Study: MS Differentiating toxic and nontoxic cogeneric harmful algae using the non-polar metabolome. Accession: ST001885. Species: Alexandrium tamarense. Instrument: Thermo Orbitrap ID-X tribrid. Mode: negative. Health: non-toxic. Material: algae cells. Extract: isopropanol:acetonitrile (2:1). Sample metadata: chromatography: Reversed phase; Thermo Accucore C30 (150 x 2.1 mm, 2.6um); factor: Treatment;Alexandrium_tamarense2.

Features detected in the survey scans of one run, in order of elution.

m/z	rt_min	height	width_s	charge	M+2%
753.471	3.30	5.2e5	7	1	-
806.535	3.30	4.9e5	4	1	-
1639.093	3.30	4.1e5	4	1	82
807.672	3.30	3.0e5	10	-	-
1034.526	3.30	2.1e5	4	-	-
736.582	3.30	1.9e5	14	-	-
718.511	3.30	1.1e6	4	1	-
650.500	3.30	9.6e5	4	1	-
663.557	3.30	7.1e5	15	-	-
575.504	3.30	7.1e5	6	1	-
1422.992	3.30	6.3e5	3	1	56
743.511	3.30	6.0e5	3	1	-
719.619	3.30	4.6e5	11	1	-
705.604	3.30	3.8e5	17	-	-
833.688	3.30	2.7e5	7	-	-
649.468	3.30	2.6e5	6	-	-
688.462	3.30	2.6e5	3	-	-
932.692	3.30	2.5e5	4	-	-
552.509	3.30	2.5e5	10	-	-
753.625	3.30	2.4e5	9	-	-
745.466	3.30	2.4e5	6	-	-
752.649	3.30	2.2e5	13	-	-
579.463	3.30	2.2e5	13	-	-
767.641	3.30	2.1e5	15	1	-
819.672	3.30	2.0e5	17	-	-
851.662	3.30	2.0e5	16	-	-
734.602	3.30	1.9e5	16	-	-
891.694	3.30	1.9e5	6	-	-
865.714	3.30	1.8e5	7	-	-
717.604	3.30	1.7e5	13	-	-
789.483	3.31	9.3e5	4	1	79
716.532	3.31	8.8e5	4	1	-
639.557	3.31	7.1e5	8	1	-
884.551	3.31	6.8e5	5	1	-
605.515	3.31	5.3e5	12	-	-
695.583	3.31	4.9e5	13	-	-
737.594	3.31	4.8e5	13	1	-
831.538	3.31	4.7e5	4	1	-
835.667	3.31	3.6e5	7	1	-
777.625	3.31	3.4e5	14	1	-
425.400	3.31	2.8e5	12	-	-
677.609	3.31	2.6e5	18	-	-
664.597	3.31	2.6e5	8	-	-
847.667	3.31	2.4e5	14	-	-
688.474	3.31	2.0e5	4	-	-
715.479	3.31	2.0e5	10	-	-
779.677	3.31	1.9e5	8	-	-
761.594	3.31	1.8e5	7	-	-
703.588	3.31	1.7e5	14	-	-
838.649	3.31	1.7e5	7	1	-
565.447	3.31	1.7e5	11	-	-
880.697	3.31	1.7e5	7	-	-
680.511	3.32	1.2e6	4	1	-
495.443	3.32	9.1e5	6	1	-
423.384	3.32	8.0e5	4	1	-
605.551	3.32	7.3e5	5	1	-
511.438	3.32	6.6e5	9	-	-
721.599	3.32	6.4e5	12	-	-
694.437	3.32	6.1e5	4	-	-
779.487	3.32	6.0e5	4	1	-
749.630	3.32	5.3e5	13	-	-
493.463	3.32	5.0e5	12	1	-
623.562	3.32	4.3e5	16	-	-
779.641	3.32	4.3e5	9	1	-
689.464	3.32	4.0e5	4	1	-
791.641	3.32	3.6e5	12	-	-
636.529	3.32	3.6e5	9	-	-
692.591	3.32	3.6e5	16	-	-
985.519	3.32	3.6e5	6	1	-
719.583	3.32	3.5e5	10	1	-
552.473	3.32	3.4e5	10	-	-
695.619	3.32	3.3e5	9	-	-
760.558	3.32	3.2e5	4	-	-
705.567	3.32	3.2e5	9	-	-
747.614	3.32	3.2e5	9	-	-
999.534	3.32	3.0e5	3	1	-
563.468	3.32	2.9e5	5	-	-
809.652	3.32	2.8e5	16	-	-
833.554	3.32	2.8e5	4	-	-
722.566	3.32	2.4e5	7	-	-
729.471	3.32	2.4e5	4	-	-
524.441	3.32	2.1e5	7	-	-
822.655	3.32	2.1e5	18	-	-
293.176	3.32	2.1e5	17	-	-
794.624	3.32	1.9e5	10	-	-
734.639	3.32	1.9e5	16	-	-
778.665	3.32	1.9e5	8	-	-
621.582	3.32	1.8e5	18	-	-
935.720	3.32	1.8e5	13	-	-
582.482	3.32	1.6e5	2	-	-
789.495	3.33	9.3e5	4	1	-
653.572	3.33	6.2e5	13	1	-
633.546	3.33	5.4e5	8	-	-
751.646	3.33	4.4e5	14	-	-
664.560	3.33	3.9e5	9	-	-
735.651	3.33	3.1e5	11	-	-
647.562	3.33	3.0e5	9	-	-
692.482	3.33	2.8e5	9	-	-
593.478	3.33	2.7e5	16	-	-
808.639	3.33	2.6e5	7	-	-
355.321	3.33	2.4e5	6	-	-
853.580	3.33	2.1e5	3	-	-
708.623	3.33	2.0e5	18	-	-
764.649	3.33	1.9e5	17	-	-
551.506	3.34	7.7e5	11	-	-
535.474	3.34	6.9e5	12	1	-
678.576	3.34	3.5e5	18	-	-
823.667	3.34	3.0e5	8	1	-
805.657	3.34	2.9e5	18	-	-
723.484	3.34	2.7e5	4	1	-
526.457	3.34	2.2e5	13	-	-
835.703	3.34	2.1e5	10	-	-
765.404	3.34	2.0e5	3	-	-
710.558	3.34	1.9e5	3	-	-
646.490	3.35	1.2e6	4	1	-
815.499	3.35	7.3e5	4	1	-
821.553	3.35	7.0e5	4	1	-
723.614	3.35	3.1e5	13	-	-
624.565	3.35	2.2e5	11	-	-
1007.596	3.35	2.2e5	3	-	-
890.600	3.35	1.7e5	3	-	-
691.479	3.36	6.4e5	9	-	-
369.337	3.36	2.2e5	4	-	-
955.564	3.37	5.8e5	4	1	-
819.538	3.38	7.5e5	4	1	-
874.605	3.38	3.8e5	7	1	-
643.479	3.38	3.5e5	7	-	-
621.437	3.38	2.1e5	9	-	-
1095.633	3.38	2.0e5	3	-	-
706.607	3.38	2.0e5	17	-	-
858.574	3.38	1.8e5	3	-	-
984.839	3.39	5.6e5	4	1	25
981.580	3.39	3.3e5	5	1	-
675.484	3.39	3.3e5	14	-	-
693.494	3.39	3.0e5	4	1	-
855.488	3.39	2.6e5	3	1	-
555.383	3.40	9.5e5	4	1	-
652.479	3.40	5.3e5	4	1	-
827.786	3.40	5.2e5	3	1	-
159.975	3.40	3.1e5	4	-	-
993.664	3.40	1.8e5	4	1	-
604.407	3.40	1.8e5	3	-	-
431.378	3.41	1.1e6	3	1	36
619.530	3.41	7.8e5	9	1	-
842.579	3.41	4.6e5	6	1	-
686.477	3.41	3.4e5	4	1	-
589.520	3.41	3.1e5	8	1	-
567.535	3.41	2.7e5	8	-	-
458.397	3.41	2.4e5	2	-	-
725.500	3.41	2.3e5	11	-	-
683.419	3.41	2.2e5	5	-	-
773.500	3.41	7.9e5	5	1	-
651.484	3.41	7.0e5	5	1	-
505.464	3.41	4.4e5	6	-	-
805.559	3.41	3.4e5	4	1	-
791.543	3.41	3.2e5	4	1	-
949.535	3.41	3.1e5	3	1	-
834.812	3.41	1.7e5	3	-	-
1283.702	3.42	8.8e5	4	1	37
861.585	3.42	5.7e5	4	1	-
1010.854	3.42	4.8e5	3	1	-
744.482	3.42	4.4e5	4	1	-
878.600	3.42	3.8e5	3	1	-
903.886	3.42	3.3e5	4	1	-
664.516	3.42	2.9e5	6	-	-
849.803	3.42	2.4e5	4	1	-
676.487	3.42	1.8e5	10	-	-
833.808	3.42	1.7e5	5	-	-
818.579	3.43	7.7e5	3	1	-
680.430	3.43	4.8e5	4	1	-
602.446	3.43	3.6e5	4	-	-
623.553	3.43	2.0e5	9	-	-
437.400	3.44	6.4e5	8	1	-
525.454	3.44	6.1e5	6	-	-
743.487	3.44	4.9e5	4	1	53
933.502	3.44	2.7e5	2	-	-
509.495	3.45	7.9e5	8	1	-
813.516	3.45	4.2e5	5	1	-
868.594	3.45	2.5e5	4	-	-
769.562	3.45	2.4e5	3	-	-
761.631	3.45	2.1e5	7	-	-
665.519	3.45	1.7e5	3	-	-
869.542	3.46	7.3e5	3	1	-
1632.006	3.46	5.5e5	3	1	52
709.599	3.46	4.6e5	3	-	-
1615.032	3.46	2.0e5	3	-	-
921.538	3.46	2.0e5	2	-	-
771.483	3.46	1.9e5	4	-	-
697.449	3.47	5.9e5	4	1	-
733.635	3.47	4.2e5	16	-	-
686.500	3.47	3.6e5	4	-	-
694.607	3.47	3.5e5	17	-	-
628.461	3.47	3.4e5	7	-	-
655.507	3.47	2.6e5	6	-	-
499.380	3.47	2.4e5	3	-	-
677.442	3.48	1.1e6	4	1	15
1015.529	3.48	8.0e5	3	1	19
649.577	3.48	8.0e5	7	-	-
721.449	3.48	7.0e5	4	-	-
671.502	3.48	3.6e5	6	1	33
